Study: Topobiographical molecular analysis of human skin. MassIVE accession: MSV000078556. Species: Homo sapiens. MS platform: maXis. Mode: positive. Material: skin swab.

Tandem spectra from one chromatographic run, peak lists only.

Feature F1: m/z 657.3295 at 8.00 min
BEGIN PEAKS
• 93.0677=23
• 105.0345=45
• 106.0342=24
• 117.0842=22
• 120.0963=29
• 130.0553=22
• 137.0955=23
• 165.1271=23
• 167.0822=25
• 177.0871=78
• 178.0899=100
• 179.0961=22
• 183.1031=26
• 199.0970=22
• 213.1060=38
• 227.1270=31
• 228.1192=24
• 313.2361=37
• 314.2456=31
• 315.2372=29
• 329.3002=28
• 345.1348=28
• 369.1867=30
• 377.1932=25
• 378.1917=29
• 387.2053=27
• 435.3541=23
• 453.3196=22
• 469.3571=23
• 483.3609=39
• 515.3403=30
• 545.2381=33
• 625.4215=35
• 638.4519=30
• 654.5015=34
• 655.4167=33
END PEAKS

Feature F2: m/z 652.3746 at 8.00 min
BEGIN PEAKS
• 101.0569=8
• 105.0319=35
• 109.0961=4
• 111.0420=11
• 123.0417=6
• 123.0800=4
• 129.0524=13
• 153.0646=4
• 159.1152=5
• 163.1505=5
• 173.1001=5
• 177.0891=100
• 178.0905=16
• 183.0987=4
• 201.1125=10
• 203.1090=4
• 233.1688=4
• 241.1780=5
• 255.1582=4
• 267.1708=4
• 313.2354=67
• 314.2354=13
• 329.1610=8
• 337.1020=64
• 338.1061=18
• 348.1983=4
• 361.2323=4
• 377.1927=68
• 378.2000=13
• 395.2088=5
• 459.2970=4
• 505.2399=11
• 513.3348=21
• 514.3477=15
• 635.3785=5
• 636.3748=8
END PEAKS

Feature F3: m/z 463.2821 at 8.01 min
BEGIN PEAKS
• 105.0310=44
• 109.0629=6
• 111.0401=7
• 123.0393=8
• 151.0714=10
• 177.0896=100
• 178.0914=15
• 239.1469=16
• 269.2051=12
• 272.2316=6
• 327.2973=7
• 341.2692=28
• 399.3280=8
• 442.3582=5
• 445.3416=6
• 461.3563=5
END PEAKS

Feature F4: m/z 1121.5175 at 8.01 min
BEGIN PEAKS
• 105.0320=14
• 129.0499=5
• 177.0870=20
• 177.1651=6
• 178.0929=9
• 179.0250=6
• 179.0942=5
• 207.2182=7
• 209.1546=5
• 247.1492=5
• 255.1602=9
• 347.7162=5
• 377.1907=13
• 378.1969=6
• 455.2519=6
• 483.1992=6
• 500.7452=5
• 599.2788=7
• 600.2812=5
• 665.4122=5
• 745.3439=9
• 746.3581=8
• 748.3395=5
• 759.3936=5
• 799.3527=5
• 799.3943=5
• 800.3861=9
• 801.3951=5
• 807.4738=5
• 863.4500=5
• 867.4272=6
• 929.4485=5
• 999.4802=12
• 1000.4832=5
• 1118.5895=6
• 1121.5273=100
END PEAKS

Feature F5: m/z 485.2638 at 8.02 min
BEGIN PEAKS
• 99.0452=39
• 105.0355=43
• 112.0880=47
• 119.0311=43
• 125.0886=39
• 127.1427=41
• 131.0529=43
• 133.1001=47
• 141.1115=67
• 149.0912=41
• 163.0794=41
• 167.1046=39
• 177.0876=63
• 178.0926=47
• 179.0995=49
• 180.0906=41
• 183.1020=43
• 193.1192=57
• 228.1234=59
• 235.0975=55
• 248.9339=43
• 285.1853=43
• 285.2390=41
• 286.2405=43
• 295.2237=59
• 297.1432=49
• 323.2991=43
• 341.2521=41
• 346.7492=53
• 362.7264=43
• 407.0206=47
• 453.4508=45
• 465.3611=45
• 466.3835=100
• 483.3590=55
• 483.5925=45
END PEAKS

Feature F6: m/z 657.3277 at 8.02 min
BEGIN PEAKS
• 99.0392=46
• 105.0295=37
• 111.0359=48
• 149.0621=60
• 177.0911=42
• 177.1280=40
• 193.1609=38
• 194.0960=44
• 201.1135=52
• 205.1712=46
• 206.1264=54
• 227.1208=100
• 239.0864=38
• 244.9879=38
• 263.1498=40
• 293.1770=42
• 304.1931=48
• 313.2344=75
• 314.2430=50
• 317.1655=46
• 365.1382=42
• 379.2957=42
• 387.1903=46
• 415.2399=46
• 455.3748=60
• 456.6826=40
• 461.3510=44
• 492.2440=38
• 531.8677=46
• 546.2324=38
• 603.4362=40
• 606.0652=38
• 622.4388=58
• 623.4016=40
• 653.4857=38
• 655.3189=42
END PEAKS

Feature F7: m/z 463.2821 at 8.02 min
BEGIN PEAKS
• 101.0605=13
• 105.0316=41
• 105.0680=10
• 109.1023=10
• 110.1014=8
• 123.0423=7
• 124.0457=7
• 135.1216=11
• 139.0727=7
• 173.1263=9
• 177.0883=100
• 178.0959=8
• 179.1022=11
• 183.0294=7
• 189.1614=8
• 198.0520=11
• 205.0972=9
• 239.1488=7
• 261.1862=9
• 283.0238=9
• 305.2203=9
• 309.2733=8
• 337.0989=8
• 341.2637=32
• 342.2635=8
• 394.1917=9
• 421.3093=7
• 441.1519=10
• 447.3159=9
• 448.3383=7
• 452.4522=8
END PEAKS

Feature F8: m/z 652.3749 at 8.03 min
BEGIN PEAKS
• 102.0735=6
• 105.0317=7
• 107.0849=5
• 135.0338=6
• 136.0824=5
• 153.0917=6
• 161.0924=5
• 162.1363=5
• 169.1030=5
• 172.1206=6
• 177.0863=15
• 177.1069=6
• 199.1335=6
• 201.1163=5
• 205.1627=5
• 242.1333=6
• 274.2099=6
• 293.1402=5
• 298.7321=5
• 303.1883=5
• 307.1512=5
• 313.2334=9
• 315.1328=7
• 325.2790=5
• 337.1035=100
• 337.2341=5
• 338.1065=19
• 339.1133=8
• 377.2009=6
• 378.1907=5
• 415.2484=5
• 423.2025=5
• 556.3903=6
• 615.4350=5
• 649.4592=10
• 650.4568=7
END PEAKS

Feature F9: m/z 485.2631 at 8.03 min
BEGIN PEAKS
• 97.0588=42
• 105.0333=45
• 108.0851=53
• 123.0446=62
• 135.0754=51
• 141.0673=43
• 141.1102=98
• 153.0892=58
• 165.1245=47
• 177.0903=60
• 178.0924=66
• 179.0943=100
• 209.1142=98
• 209.1488=45
• 210.1160=36
• 211.0913=40
• 211.1663=47
• 213.1122=38
• 215.1283=66
• 226.0740=43
• 279.2734=36
• 283.1717=57
• 324.2936=36
• 358.2156=38
• 379.0556=38
• 423.2025=45
• 431.3188=42
• 447.3117=38
• 449.3141=98
• 450.3286=40
• 451.3399=38
• 467.3380=57
• 467.4005=40
• 468.3282=38
• 482.3235=40
• 483.4438=43
END PEAKS

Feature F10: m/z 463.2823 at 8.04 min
BEGIN PEAKS
• 101.0617=6
• 105.0319=18
• 110.1014=5
• 117.0030=5
• 123.0421=4
• 124.0479=4
• 131.0802=5
• 141.1591=4
• 145.0982=5
• 165.1117=5
• 177.0892=100
• 178.0907=12
• 179.1075=6
• 191.1051=4
• 193.0808=5
• 197.1241=5
• 225.0379=4
• 269.2038=4
• 291.0368=4
• 341.2699=6
• 342.2650=3
• 409.3425=3
• 419.3706=5
• 425.2991=4
• 427.3311=5
• 444.1719=5
• 444.3108=3
• 449.3335=4
• 461.3118=5
END PEAKS

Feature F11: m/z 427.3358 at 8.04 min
BEGIN PEAKS
• 91.0533=25
• 107.0860=30
• 109.0608=31
• 109.0982=52
• 111.0799=25
• 111.1155=25
• 119.0891=25
• 121.1013=49
• 123.1130=28
• 125.0580=28
• 147.1144=30
• 149.1271=44
• 161.0823=26
• 163.1479=26
• 167.1001=26
• 169.0461=25
• 175.1438=30
• 179.1075=26
• 191.1729=26
• 194.1985=31
• 195.1333=31
• 203.1737=25
• 205.1922=100
• 206.1979=55
• 216.1852=28
• 218.1952=29
• 219.2047=28
• 245.2275=35
• 263.1355=25
• 274.1671=25
• 326.2945=25
• 377.2617=26
• 408.3372=31
• 410.3686=26
• 412.3606=28
• 425.3381=45
END PEAKS

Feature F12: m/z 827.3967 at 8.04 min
BEGIN PEAKS
• 165.1271=8
• 173.1420=8
• 177.0963=7
• 178.1668=7
• 193.1222=6
• 199.0945=8
• 219.2037=7
• 233.0716=8
• 283.0472=7
• 311.2168=8
• 330.2605=7
• 347.1639=7
• 353.0672=7
• 365.1328=17
• 366.1413=11
• 402.3491=7
• 451.2646=7
• 485.2850=100
• 486.2909=29
• 486.3990=7
• 487.2984=13
• 487.3378=7
• 496.3503=7
• 501.7021=9
• 509.3864=7
• 519.2743=7
• 529.3991=7
• 552.3457=9
• 575.6122=7
• 670.4733=7
• 674.3140=8
• 786.4099=9
• 793.5458=9
• 823.4498=10
• 824.5809=8
• 825.4250=8
END PEAKS

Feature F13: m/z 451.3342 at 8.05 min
BEGIN PEAKS
• 105.0670=29
• 109.1002=28
• 119.0839=36
• 121.0992=34
• 123.1136=36
• 133.0961=28
• 135.1176=26
• 137.1293=30
• 149.1287=35
• 151.1446=28
• 177.1623=28
• 187.1463=48
• 189.1599=74
• 191.1738=29
• 201.1591=76
• 203.1770=43
• 204.1785=32
• 205.1886=24
• 215.1735=37
• 217.1919=86
• 255.2096=23
• 261.1807=35
• 273.1813=41
• 279.2002=28
• 299.1960=23
• 301.2104=22
• 311.1956=29
• 327.0794=23
• 365.1265=37
• 391.3315=100
• 392.3367=27
• 407.3319=34
• 409.3055=21
• 419.3244=22
• 433.1964=25
• 449.3235=33
END PEAKS

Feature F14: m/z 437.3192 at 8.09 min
BEGIN PEAKS
• 91.0533=55
• 98.9858=74
• 110.1035=71
• 118.0721=55
• 119.0834=66
• 123.0755=55
• 133.1011=61
• 137.1298=55
• 141.1098=58
• 145.1012=58
• 149.1373=53
• 157.0959=100
• 159.0775=63
• 159.1166=53
• 170.1102=55
• 171.0216=61
• 173.0792=63
• 173.1289=92
• 175.1411=53
• 177.1201=55
• 187.1379=55
• 199.1053=58
• 199.1491=55
• 201.1670=58
• 219.1272=58
• 225.1620=53
• 226.1218=53
• 251.1400=63
• 263.0917=53
• 283.2412=53
• 291.7224=63
• 307.1580=53
• 377.3140=68
• 391.3034=53
• 435.2163=55
• 435.3209=97
END PEAKS

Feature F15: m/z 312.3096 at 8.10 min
BEGIN PEAKS
• 105.0320=68
• 149.0587=100
• 184.1149=21
• 203.1089=27
• 217.9838=21
• 293.2805=14
END PEAKS

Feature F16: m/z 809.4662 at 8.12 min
BEGIN PEAKS
• 102.0615=42
• 107.9652=47
• 112.0901=49
• 129.0599=38
• 141.1145=51
• 161.0949=38
• 184.0880=36
• 197.1297=38
• 233.1171=40
• 237.1076=53
• 241.1134=35
• 261.1347=42
• 267.1609=40
• 284.2727=40
• 324.9921=49
• 335.2508=36
• 337.0969=100
• 366.1346=38
• 369.1499=35
• 381.1099=36
• 384.2485=40
• 413.1402=38
• 445.2830=40
• 448.3298=45
• 453.3237=38
• 464.3463=38
• 492.3673=44
• 509.3818=36
• 537.3102=36
• 563.9614=42
• 586.3321=40
• 692.4576=38
• 749.1227=44
• 779.5393=36
• 791.5364=36
• 807.5253=87
END PEAKS

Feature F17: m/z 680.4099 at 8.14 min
BEGIN PEAKS
• 99.0432=3
• 105.0720=3
• 120.0876=3
• 171.0944=3
• 193.1996=3
• 197.2246=3
• 205.0801=3
• 209.0481=3
• 210.1476=4
• 227.0855=3
• 229.1544=4
• 241.1010=3
• 265.2438=3
• 267.1577=3
• 279.1604=3
• 337.1027=35
• 338.1049=12
• 339.1059=5
• 339.2378=3
• 365.1337=100
• 365.2375=5
• 366.1379=30
• 369.3103=3
• 379.2530=3
• 380.2681=4
• 389.1826=3
• 389.2218=3
• 389.2649=3
• 393.2092=3
• 403.2947=3
• 411.1921=3
• 507.3421=3
• 649.5474=4
• 677.4189=4
• 677.5026=5
• 678.4424=5
END PEAKS

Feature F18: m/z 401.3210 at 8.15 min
BEGIN PEAKS
• 93.0696=13
• 95.0815=15
• 105.0700=12
• 107.0479=15
• 121.0678=14
• 132.0905=17
• 133.0955=15
• 135.1123=21
• 137.0955=15
• 143.0768=13
• 149.0960=12
• 159.1076=12
• 160.1173=16
• 161.0899=14
• 171.1126=13
• 173.1289=14
• 189.1204=16
• 191.1738=16
• 193.1885=17
• 197.1241=16
• 199.0731=13
• 199.1502=14
• 253.1803=13
• 265.1985=14
• 272.1331=17
• 291.2646=100
• 309.2487=14
• 366.3248=23
• 367.3430=14
• 374.2325=14
• 383.3264=20
• 384.3226=14
• 390.7452=14
• 398.3432=14
• 399.3181=15
• 399.3914=15
END PEAKS

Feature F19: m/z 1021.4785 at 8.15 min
BEGIN PEAKS
• 117.0654=16
• 137.0443=15
• 137.0955=23
• 139.1068=15
• 147.1168=15
• 177.0890=26
• 186.1166=15
• 201.1162=15
• 202.1127=15
• 241.0918=18
• 255.1581=24
• 319.2685=17
• 345.2107=17
• 377.1917=16
• 399.1848=17
• 400.1944=15
• 401.2332=16
• 423.1929=28
• 445.2314=24
• 495.2495=23
• 495.3541=17
• 545.2323=16
• 550.2683=16
• 589.4316=15
• 678.3469=19
• 680.3368=21
• 727.3203=23
• 745.3331=17
• 778.4034=21
• 780.4141=18
• 799.3857=100
• 800.3889=31
• 817.3921=62
• 818.4144=40
• 882.3779=28
• 1018.6988=15
END PEAKS

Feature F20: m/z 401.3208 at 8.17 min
BEGIN PEAKS
• 93.0658=16
• 105.0680=15
• 109.0982=16
• 111.0778=16
• 112.1195=20
• 121.0611=12
• 131.0460=18
• 133.1024=22
• 142.0750=17
• 145.1053=17
• 152.1166=20
• 156.0925=17
• 160.1198=17
• 169.0978=15
• 171.1178=19
• 175.1068=40
• 183.1100=16
• 199.0802=15
• 201.1557=16
• 226.0381=19
• 249.2508=15
• 291.2645=100
• 292.2717=36
• 297.2699=15
• 337.1010=16
• 339.3476=16
• 343.2151=15
• 361.7198=15
• 363.1770=16
• 365.3273=30
• 381.3469=11
• 382.3762=41
• 383.3339=23
• 384.3302=11
• 399.3048=45
• 399.3667=38
END PEAKS

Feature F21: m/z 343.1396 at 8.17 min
BEGIN PEAKS
• 99.0511=7
• 105.0319=43
• 106.0382=8
• 109.1023=7
• 135.0464=8
• 163.0743=100
• 164.0786=15
• 209.1602=7
• 255.1486=9
• 273.2132=6
• 290.0337=7
• 307.1903=6
• 309.2103=7
• 341.1960=8
END PEAKS

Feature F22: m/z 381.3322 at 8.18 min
BEGIN PEAKS
• 105.0685=54
• 107.0828=49
• 108.0871=25
• 109.0980=29
• 111.1133=27
• 125.1287=25
• 130.0749=27
• 131.0813=45
• 132.0927=27
• 133.0679=26
• 133.0987=67
• 134.1089=30
• 141.1609=27
• 142.0742=42
• 142.1637=25
• 145.1000=100
• 146.1081=27
• 157.0979=40
• 159.1146=95
• 160.1194=25
• 161.1275=42
• 173.1287=43
• 199.1443=57
• 201.1618=73
• 207.1722=25
• 234.2384=28
• 241.1924=32
• 247.2439=30
• 255.2011=37
• 261.2568=72
• 275.2714=29
• 298.1823=32
• 313.2964=25
• 350.7216=27
• 357.8279=29
• 363.4307=27
END PEAKS

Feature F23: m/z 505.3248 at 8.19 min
BEGIN PEAKS
• 111.1175=32
• 123.1085=32
• 133.0840=33
• 135.0845=32
• 193.1580=33
• 199.1277=24
• 200.1333=30
• 207.0463=35
• 226.1038=30
• 229.1438=33
• 269.1761=36
• 288.1777=33
• 309.2815=27
• 313.2707=21
• 379.3186=30
• 387.2355=30
• 461.3549=30
• 467.3228=33
• 467.3540=100
• 473.3982=32
• 499.3443=38
• 503.3322=48
END PEAKS

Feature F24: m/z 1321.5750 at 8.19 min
BEGIN PEAKS
• 105.0320=24
• 111.0434=20
• 165.0876=18
• 177.0897=81
• 178.0916=52
• 183.0983=22
• 201.1107=54
• 255.1567=23
• 286.1696=16
• 377.1949=100
• 378.1976=47
• 379.1997=15
• 383.2062=15
• 455.2515=17
• 545.2339=27
• 546.2347=17
• 578.2991=15
• 599.2815=41
• 745.3302=39
• 798.4141=14
• 799.3789=51
• 800.3824=22
• 945.4390=33
• 946.4366=26
• 947.4754=15
• 999.4797=48
• 1000.5021=26
• 1001.5084=15
• 1187.0460=15
• 1199.6013=18
• 1200.6099=47
• 1202.6075=14
• 1316.6726=23
• 1317.6805=44
• 1318.6898=49
• 1319.6917=23
END PEAKS

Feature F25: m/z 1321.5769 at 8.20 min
BEGIN PEAKS
• 105.0312=26
• 111.0443=13
• 177.0885=70
• 178.0927=16
• 179.0966=13
• 183.0995=19
• 201.1093=11
• 377.1929=89
• 378.1952=20
• 401.2170=14
• 545.2317=15
• 577.3074=15
• 578.3030=11
• 599.2855=15
• 745.3370=21
• 746.3456=17
• 778.4133=15
• 799.3901=27
• 945.4442=27
• 946.4470=15
• 999.4871=22
• 1145.5422=10
• 1199.5939=19
• 1200.6024=19
• 1316.6731=54
• 1317.6787=100
• 1318.6866=76
• 1319.6876=40
END PEAKS

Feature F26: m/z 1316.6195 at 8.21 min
BEGIN PEAKS
• 101.0599=3
• 105.0323=22
• 111.0410=7
• 129.0510=4
• 177.0898=100
• 178.0903=5
• 183.0988=7
• 184.1027=4
• 201.1101=21
• 202.1151=4
• 255.1556=27
• 273.1678=6
• 293.1346=4
• 311.1485=3
• 377.1923=79
• 378.1953=24
• 379.1984=8
• 383.1987=8
• 401.2151=19
• 402.2237=4
• 455.2636=5
• 511.2560=4
• 545.2255=4
• 577.2963=12
• 578.3049=5
• 583.3087=5
• 600.2980=4
• 745.3400=7
• 777.4047=5
• 799.3867=6
• 945.4426=10
• 977.5027=3
• 999.4941=5
• 1000.5007=4
• 1199.5919=6
• 1200.5840=3
END PEAKS

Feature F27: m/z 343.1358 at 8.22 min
BEGIN PEAKS
• 105.0316=29
• 106.0340=4
• 135.0753=4
• 163.0723=100
• 163.1021=5
• 164.0766=12
• 215.0349=4
• 240.2342=4
• 247.1645=4
• 257.1053=4
• 261.1377=5
• 279.2666=5
• 291.1859=4
• 309.1961=4
• 310.2074=4
• 323.2309=5
• 327.2107=4
• 341.1077=4
• 341.2032=4
• 341.2625=3
END PEAKS

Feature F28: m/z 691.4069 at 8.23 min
BEGIN PEAKS
• 95.0808=22
• 109.0607=23
• 109.0981=23
• 111.0777=30
• 123.0776=39
• 125.0952=41
• 139.1117=24
• 149.0571=23
• 191.1407=23
• 203.1485=25
• 205.0828=25
• 207.0892=23
• 209.0777=78
• 210.0899=33
• 227.1273=26
• 234.1715=24
• 273.1407=23
• 281.1336=22
• 292.0584=22
• 323.2202=23
• 353.0712=26
• 357.1925=23
• 377.1958=31
• 395.2222=24
• 397.2258=49
• 415.2260=35
• 419.2278=25
• 483.3610=33
• 484.3636=35
• 503.3106=23
• 543.8786=29
• 591.4120=23
• 653.4700=45
• 654.4663=34
• 656.4565=23
• 689.4436=100
END PEAKS

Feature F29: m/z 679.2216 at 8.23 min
BEGIN PEAKS
• 97.0998=3
• 109.1022=4
• 125.0241=4
• 127.1112=3
• 141.0955=4
• 151.1128=4
• 157.1001=6
• 177.0923=3
• 178.0897=3
• 180.0798=3
• 204.1500=4
• 225.1451=4
• 237.2146=4
• 241.1009=4
• 243.1489=3
• 267.1445=4
• 273.1637=3
• 299.1547=4
• 314.2790=3
• 337.1016=51
• 338.1070=13
• 345.2431=4
• 354.2864=4
• 365.1321=100
• 366.1367=23
• 367.1413=4
• 369.1917=4
• 377.1958=4
• 420.2335=3
• 427.3637=3
• 559.4376=3
• 561.4332=3
• 643.4758=4
• 676.4395=6
• 677.3112=4
• 677.4506=13
END PEAKS

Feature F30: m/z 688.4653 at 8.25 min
BEGIN PEAKS
• 107.0828=10
• 111.0819=5
• 125.0940=22
• 144.1059=5
• 149.0911=6
• 171.0976=12
• 189.1066=8
• 227.1250=100
• 228.1308=9
• 249.1157=6
• 262.1926=5
• 276.1687=5
• 283.1507=5
• 302.2091=5
• 361.3340=5
• 397.2188=74
• 398.2241=21
• 400.1823=5
• 413.2159=12
• 415.2292=78
• 416.2336=22
• 417.2372=8
• 431.2359=5
• 483.3651=55
• 484.3712=17
• 615.4493=7
• 620.3815=6
• 652.1187=6
• 653.4601=53
• 653.8561=6
• 654.4648=23
• 655.4587=12
• 671.4688=13
• 672.4716=10
• 685.4013=12
• 686.3878=10
END PEAKS

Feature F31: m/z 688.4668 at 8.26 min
BEGIN PEAKS
• 93.0703=5
• 97.0996=6
• 98.1039=4
• 125.0940=20
• 163.1485=5
• 167.1051=5
• 172.0970=4
• 189.1107=12
• 208.1090=4
• 209.1121=6
• 227.1252=81
• 228.1299=14
• 232.0254=4
• 245.1330=7
• 257.2169=5
• 267.1607=4
• 313.2690=7
• 397.2184=73
• 398.2226=29
• 399.2286=6
• 415.2296=100
• 416.2316=28
• 417.2376=7
• 483.3654=72
• 484.3683=33
• 496.3764=4
• 606.9557=5
• 635.4567=4
• 653.4612=60
• 654.4677=25
• 655.4626=12
• 656.4616=7
• 671.4736=15
• 685.4046=10
• 686.4050=7
• 686.4417=7
END PEAKS

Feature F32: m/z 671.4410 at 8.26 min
BEGIN PEAKS
• 97.0974=17
• 101.0576=7
• 107.0478=8
• 107.0868=13
• 117.0717=7
• 123.1163=6
• 125.0915=17
• 126.0978=11
• 153.0891=6
• 171.1015=15
• 172.1178=6
• 189.1111=10
• 199.1052=6
• 213.1062=6
• 227.1255=100
• 228.1273=21
• 239.2320=7
• 241.1441=7
• 251.1438=8
• 289.2992=7
• 308.7348=7
• 313.2893=9
• 314.2719=9
• 339.3035=8
• 387.2237=10
• 397.2195=97
• 398.2244=19
• 415.2303=80
• 416.2325=27
• 483.3660=55
• 484.3660=19
• 651.4876=7
• 653.4567=73
• 654.4619=46
• 655.4633=10
• 668.4164=9
END PEAKS

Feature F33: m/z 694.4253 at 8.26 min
BEGIN PEAKS
• 95.0440=31
• 97.0940=33
• 107.0848=32
• 125.0937=50
• 141.1144=28
• 169.0848=28
• 190.1113=28
• 211.1257=28
• 223.1419=32
• 227.1183=29
• 241.1935=31
• 251.1343=29
• 277.0582=29
• 291.9871=29
• 295.2234=29
• 310.2318=29
• 337.1006=68
• 339.2375=28
• 340.9535=35
• 341.2215=28
• 379.2518=54
• 399.2150=33
• 401.2352=29
• 401.2773=28
• 485.3644=36
• 509.1930=29
• 509.3819=28
• 560.4067=28
• 592.2487=35
• 633.4286=28
• 662.5016=29
• 689.0085=35
• 691.4518=100
• 692.2270=29
• 692.4402=32
• 692.5092=71
END PEAKS

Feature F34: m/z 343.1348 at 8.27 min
BEGIN PEAKS
• 105.0308=22
• 163.0742=100
• 164.0764=12
• 299.3055=5
• 300.3181=10
• 309.2660=6
• 311.2060=7
• 341.2991=5
END PEAKS

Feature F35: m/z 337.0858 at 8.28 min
BEGIN PEAKS
• 116.0351=8
• 135.0754=7
• 207.8798=7
• 224.0607=10
• 247.2397=7
• 297.1363=8
• 298.3081=100
• 299.3090=11
• 309.6754=7
• 335.1746=6
END PEAKS

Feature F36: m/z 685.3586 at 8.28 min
BEGIN PEAKS
• 97.0960=61
• 106.0341=53
• 107.0838=68
• 153.0719=58
• 167.1027=53
• 177.0876=100
• 180.1013=53
• 227.1273=100
• 281.1724=53
• 283.1676=53
• 293.1741=53
• 295.1451=63
• 299.3130=50
• 302.0676=61
• 307.1545=55
• 309.2662=53
• 311.2483=55
• 313.2660=50
• 319.2365=61
• 337.1099=66
• 343.2888=63
• 352.2687=53
• 381.2224=53
• 397.2065=55
• 398.9585=63
• 422.3480=58
• 427.2817=55
• 431.1990=61
• 490.3093=58
• 534.3832=53
• 584.4127=53
• 623.4410=55
• 658.0574=63
• 677.3479=53
• 683.4294=53
• 683.4849=100
END PEAKS

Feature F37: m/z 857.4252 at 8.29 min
BEGIN PEAKS
• 105.0318=45
• 111.0424=44
• 129.0514=28
• 139.0719=29
• 177.0894=100
• 178.0934=31
• 201.1132=46
• 217.0836=29
• 228.1293=26
• 264.1376=41
• 313.2332=60
• 314.2422=50
• 365.1273=48
• 369.1507=31
• 377.1909=46
• 399.1729=26
• 402.2254=37
• 402.2852=27
• 431.3476=26
• 481.2739=44
• 515.3627=35
• 515.4078=32
• 536.3250=45
• 545.2359=60
• 546.2310=40
• 581.3791=27
• 601.2779=28
• 644.8487=34
• 684.5021=33
• 735.4329=63
• 736.4397=32
• 745.3286=89
• 746.3353=28
• 853.5054=93
• 854.5262=74
• 855.5209=41
END PEAKS

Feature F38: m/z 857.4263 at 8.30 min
BEGIN PEAKS
• 111.0400=34
• 115.1097=19
• 123.0415=20
• 123.1197=20
• 129.0667=20
• 133.0979=19
• 153.1286=19
• 162.1364=22
• 177.0888=100
• 275.1635=23
• 284.1589=19
• 295.1487=21
• 313.2386=27
• 345.1209=31
• 350.1637=28
• 377.1971=34
• 388.1911=21
• 397.2212=25
• 424.2034=29
• 451.2901=19
• 475.5554=19
• 477.2422=20
• 481.2770=29
• 483.2867=19
• 535.3132=29
• 545.2357=31
• 546.2366=35
• 599.2794=27
• 723.3646=19
• 745.3402=50
• 746.3417=31
• 799.3535=24
• 822.5148=19
• 853.5115=32
• 854.5082=23
• 855.5339=28
END PEAKS

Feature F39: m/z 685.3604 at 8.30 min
BEGIN PEAKS
• 105.0320=55
• 111.0422=32
• 121.1007=31
• 123.0425=37
• 139.0684=32
• 149.1374=52
• 159.1152=31
• 161.1001=31
• 177.0873=100
• 183.1129=32
• 202.0846=31
• 209.1287=37
• 227.1201=54
• 229.1606=34
• 239.1243=55
• 241.0950=31
• 359.2173=43
• 365.1344=40
• 367.1550=43
• 371.2349=55
• 383.2322=31
• 387.2359=35
• 403.3189=31
• 406.2149=31
• 423.3637=37
• 436.3171=32
• 449.3250=37
• 467.3663=68
• 496.3505=35
• 541.3788=32
• 545.2216=62
• 619.4517=34
• 629.4127=37
• 647.4689=35
• 674.8720=34
• 682.4999=37
END PEAKS

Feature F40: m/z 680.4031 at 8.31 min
BEGIN PEAKS
• 105.0291=3
• 111.0428=7
• 123.0415=4
• 133.0627=3
• 148.0734=3
• 176.8219=3
• 177.0903=30
• 178.0925=4
• 183.0797=3
• 201.1093=4
• 206.1264=3
• 215.0584=3
• 264.1571=3
• 293.1300=3
• 333.1987=4
• 337.1029=48
• 337.1685=4
• 338.1076=12
• 339.1091=7
• 341.2670=13
• 342.2697=4
• 365.1339=100
• 366.1348=15
• 367.1361=6
• 377.1971=16
• 389.2416=3
• 408.1566=3
• 483.3679=3
• 495.3588=3
• 505.2564=6
• 506.2389=3
• 523.2463=4
• 541.3671=5
• 663.4066=9
• 664.4106=3
• 677.5148=3
END PEAKS
